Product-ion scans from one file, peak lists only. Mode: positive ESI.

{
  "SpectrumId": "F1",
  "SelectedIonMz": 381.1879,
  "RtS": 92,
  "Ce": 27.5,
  "ions": [[309.1656, 22], [381.1873, 100]]
}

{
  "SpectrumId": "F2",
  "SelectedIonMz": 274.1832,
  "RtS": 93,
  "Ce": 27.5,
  "ions": [[95.0853, 48], [137.1322, 100], [161.1324, 64], [179.1430, 56]]
}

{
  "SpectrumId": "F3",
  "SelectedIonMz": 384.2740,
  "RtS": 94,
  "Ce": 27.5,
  "ions": [[384.2734, 100]]
}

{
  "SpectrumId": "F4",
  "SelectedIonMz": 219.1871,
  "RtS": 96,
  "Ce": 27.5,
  "ions": [[82.9447, 5], [201.2038, 2], [203.1427, 3], [219.1868, 100]]
}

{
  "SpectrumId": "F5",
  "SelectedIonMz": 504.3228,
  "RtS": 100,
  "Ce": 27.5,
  "ions": [[375.1709, 100]]
}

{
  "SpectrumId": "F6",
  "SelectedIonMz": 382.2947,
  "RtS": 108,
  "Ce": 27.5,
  "ions": [[69.0851, 81], [382.2939, 100]]
}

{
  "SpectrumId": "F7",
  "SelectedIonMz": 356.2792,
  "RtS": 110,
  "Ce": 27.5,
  "ions": [[85.0283, 100], [356.2812, 88]]
}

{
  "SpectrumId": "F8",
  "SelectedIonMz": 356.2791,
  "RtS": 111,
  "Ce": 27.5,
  "ions": [[85.0282, 100], [356.2790, 81]]
}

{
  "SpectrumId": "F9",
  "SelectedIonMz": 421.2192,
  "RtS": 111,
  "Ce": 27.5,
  "ions": [[421.2185, 100]]
}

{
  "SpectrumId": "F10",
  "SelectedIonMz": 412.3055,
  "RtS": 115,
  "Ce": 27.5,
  "ions": [[68.9625, 35], [412.3047, 100]]
}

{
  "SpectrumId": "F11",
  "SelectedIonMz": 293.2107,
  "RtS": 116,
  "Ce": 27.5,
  "ions": [[57.0700, 61], [163.1114, 100], [293.2106, 75]]
}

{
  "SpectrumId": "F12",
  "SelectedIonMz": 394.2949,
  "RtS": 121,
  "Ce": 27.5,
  "ions": [[85.0282, 100], [394.2947, 89]]
}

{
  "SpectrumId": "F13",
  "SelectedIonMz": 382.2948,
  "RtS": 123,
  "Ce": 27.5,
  "ions": [[382.2958, 100]]
}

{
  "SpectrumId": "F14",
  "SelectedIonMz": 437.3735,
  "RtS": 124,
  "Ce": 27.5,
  "ions": [[81.0698, 33], [95.0852, 33], [367.2990, 36], [384.3253, 69], [385.3086, 93], [402.3358, 100], [403.3224, 31]]
}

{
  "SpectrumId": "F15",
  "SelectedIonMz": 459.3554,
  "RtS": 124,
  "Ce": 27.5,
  "ions": [[459.3549, 100]]
}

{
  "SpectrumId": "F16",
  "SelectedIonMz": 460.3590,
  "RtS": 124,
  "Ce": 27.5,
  "ions": [[460.3579, 100]]
}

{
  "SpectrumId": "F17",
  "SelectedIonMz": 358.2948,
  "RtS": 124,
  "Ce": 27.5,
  "ions": [[69.1180, 19], [85.0282, 100], [89.0594, 17], [358.2944, 72]]
}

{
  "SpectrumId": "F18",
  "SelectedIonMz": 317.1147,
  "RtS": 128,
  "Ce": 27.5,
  "ions": [[256.2633, 100]]
}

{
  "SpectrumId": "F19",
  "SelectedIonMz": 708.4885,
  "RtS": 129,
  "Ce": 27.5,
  "ions": [[57.0700, 39], [89.0594, 100], [98.3442, 30], [133.0856, 42]]
}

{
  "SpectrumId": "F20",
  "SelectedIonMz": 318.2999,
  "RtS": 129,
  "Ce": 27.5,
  "ions": [[98.3429, 13], [256.2630, 34], [318.2994, 100]]
}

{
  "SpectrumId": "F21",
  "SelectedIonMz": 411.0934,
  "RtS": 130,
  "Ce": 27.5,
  "ions": [[411.0928, 100]]
}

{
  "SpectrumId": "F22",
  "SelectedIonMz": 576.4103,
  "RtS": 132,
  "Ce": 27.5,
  "ions": [[89.0595, 100], [133.0860, 61]]
}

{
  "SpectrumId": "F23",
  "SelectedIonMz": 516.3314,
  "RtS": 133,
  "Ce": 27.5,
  "ions": [[133.1010, 100], [149.0963, 23], [171.1011, 25]]
}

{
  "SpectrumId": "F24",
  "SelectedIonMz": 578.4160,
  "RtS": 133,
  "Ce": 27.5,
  "ions": [[69.0233, 100]]
}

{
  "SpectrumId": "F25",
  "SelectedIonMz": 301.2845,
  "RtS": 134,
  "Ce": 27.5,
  "ions": [[240.2319, 100], [301.2841, 12]]
}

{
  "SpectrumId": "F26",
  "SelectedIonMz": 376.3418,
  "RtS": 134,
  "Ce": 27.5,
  "ions": [[376.3383, 100]]
}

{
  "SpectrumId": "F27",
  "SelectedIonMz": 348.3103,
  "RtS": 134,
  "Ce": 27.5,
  "ions": [[130.0858, 43], [219.1740, 99], [348.3106, 100]]
}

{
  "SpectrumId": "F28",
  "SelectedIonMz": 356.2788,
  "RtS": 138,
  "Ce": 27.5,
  "ions": [[227.1273, 100]]
}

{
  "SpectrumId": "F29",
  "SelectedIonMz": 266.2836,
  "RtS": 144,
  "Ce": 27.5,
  "ions": [[129.9875, 18], [266.2838, 100]]
}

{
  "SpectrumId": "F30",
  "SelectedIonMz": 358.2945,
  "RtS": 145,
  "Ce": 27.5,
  "ions": [[68.9948, 37], [99.0439, 100], [358.2955, 52]]
}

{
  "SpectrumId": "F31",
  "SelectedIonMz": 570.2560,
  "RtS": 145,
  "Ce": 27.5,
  "ions": [[167.9794, 100], [184.0728, 76], [570.2513, 54]]
}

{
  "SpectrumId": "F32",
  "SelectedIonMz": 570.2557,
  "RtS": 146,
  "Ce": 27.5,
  "ions": [[124.9372, 47], [167.9796, 93], [184.0729, 100], [570.2570, 62]]
}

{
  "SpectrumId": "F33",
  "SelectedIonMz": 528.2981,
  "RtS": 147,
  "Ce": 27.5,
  "ions": [[387.2785, 100]]
}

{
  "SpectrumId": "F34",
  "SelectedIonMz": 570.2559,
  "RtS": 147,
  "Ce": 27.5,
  "ions": [[124.9372, 46], [167.9795, 100]]
}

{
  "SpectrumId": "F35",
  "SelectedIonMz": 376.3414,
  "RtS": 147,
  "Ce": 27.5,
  "ions": [[376.3452, 100]]
}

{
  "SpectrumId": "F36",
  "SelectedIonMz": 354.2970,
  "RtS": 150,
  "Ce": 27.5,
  "ions": [[354.2974, 100]]
}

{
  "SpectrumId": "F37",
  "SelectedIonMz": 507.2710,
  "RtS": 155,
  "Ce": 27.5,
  "ions": [[507.2695, 100]]
}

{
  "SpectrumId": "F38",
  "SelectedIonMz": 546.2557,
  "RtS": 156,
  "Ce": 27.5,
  "ions": [[124.9372, 57], [167.9796, 100], [546.2551, 77]]
}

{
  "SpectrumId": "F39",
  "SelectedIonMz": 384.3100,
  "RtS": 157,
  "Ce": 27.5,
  "ions": [[85.0283, 100], [384.3083, 66]]
}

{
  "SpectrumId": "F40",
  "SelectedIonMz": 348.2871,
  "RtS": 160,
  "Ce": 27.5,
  "ions": [[69.0865, 69], [348.2870, 100]]
}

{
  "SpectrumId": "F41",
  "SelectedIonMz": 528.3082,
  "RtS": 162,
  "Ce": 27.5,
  "ions": [[69.1341, 54], [387.2885, 100]]
}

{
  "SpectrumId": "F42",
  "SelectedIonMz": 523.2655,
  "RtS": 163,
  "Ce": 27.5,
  "ions": [[523.2652, 100]]
}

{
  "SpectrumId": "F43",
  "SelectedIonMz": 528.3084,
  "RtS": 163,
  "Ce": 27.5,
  "ions": [[387.2862, 100]]
}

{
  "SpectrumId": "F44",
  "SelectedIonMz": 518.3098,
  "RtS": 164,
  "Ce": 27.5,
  "ions": [[147.0800, 100], [184.0730, 48]]
}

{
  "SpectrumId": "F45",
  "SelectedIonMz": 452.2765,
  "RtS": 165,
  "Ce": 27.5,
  "ions": [[69.1195, 100]]
}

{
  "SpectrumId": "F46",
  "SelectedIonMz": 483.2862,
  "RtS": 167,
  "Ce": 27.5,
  "ions": [[483.2853, 100]]
}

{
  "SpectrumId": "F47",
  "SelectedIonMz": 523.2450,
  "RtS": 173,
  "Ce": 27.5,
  "ions": [[69.1256, 44], [523.2505, 100]]
}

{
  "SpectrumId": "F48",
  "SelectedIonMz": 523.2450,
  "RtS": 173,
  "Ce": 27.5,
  "ions": [[523.2620, 100]]
}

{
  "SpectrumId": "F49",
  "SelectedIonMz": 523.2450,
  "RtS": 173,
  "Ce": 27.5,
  "ions": [[523.2469, 100]]
}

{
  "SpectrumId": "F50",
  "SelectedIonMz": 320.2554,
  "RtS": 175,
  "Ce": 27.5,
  "ions": [[107.0491, 68], [181.0853, 57], [184.8884, 63], [320.2560, 100]]
}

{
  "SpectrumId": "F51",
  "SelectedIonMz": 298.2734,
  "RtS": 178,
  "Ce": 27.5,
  "ions": [[69.1759, 28], [280.2625, 100]]
}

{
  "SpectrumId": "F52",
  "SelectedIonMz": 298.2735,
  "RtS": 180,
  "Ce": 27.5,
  "ions": [[280.2625, 100]]
}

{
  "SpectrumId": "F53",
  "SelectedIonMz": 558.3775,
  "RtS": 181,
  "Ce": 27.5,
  "ions": [[74.0963, 100], [75.0552, 1], [75.0996, 1], [133.1009, 4]]
}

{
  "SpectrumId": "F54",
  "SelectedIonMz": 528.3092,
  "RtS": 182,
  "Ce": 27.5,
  "ions": [[69.0187, 28], [69.0665, 21], [133.1009, 100], [387.2874, 39]]
}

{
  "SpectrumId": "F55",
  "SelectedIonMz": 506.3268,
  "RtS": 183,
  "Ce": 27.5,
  "ions": [[56.3634, 100], [98.3462, 5], [126.8155, 5], [133.1006, 9], [134.1044, 7], [359.1822, 18]]
}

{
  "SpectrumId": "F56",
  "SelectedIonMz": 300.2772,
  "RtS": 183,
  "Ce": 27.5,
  "ions": [[58.0653, 100], [89.0594, 17], [140.1430, 46], [263.7329, 16], [300.2771, 43]]
}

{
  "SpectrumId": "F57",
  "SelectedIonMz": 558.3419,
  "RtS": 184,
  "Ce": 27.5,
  "ions": [[74.0963, 100], [75.0996, 1], [133.1009, 4]]
}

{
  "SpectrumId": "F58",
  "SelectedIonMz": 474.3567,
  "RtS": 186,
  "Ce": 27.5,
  "ions": [[85.0280, 74], [474.3541, 100]]
}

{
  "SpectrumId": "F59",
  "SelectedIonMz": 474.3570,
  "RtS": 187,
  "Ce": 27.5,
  "ions": [[85.0283, 100], [474.3559, 99]]
}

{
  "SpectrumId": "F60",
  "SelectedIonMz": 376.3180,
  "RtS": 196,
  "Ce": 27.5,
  "ions": [[376.3120, 100]]
}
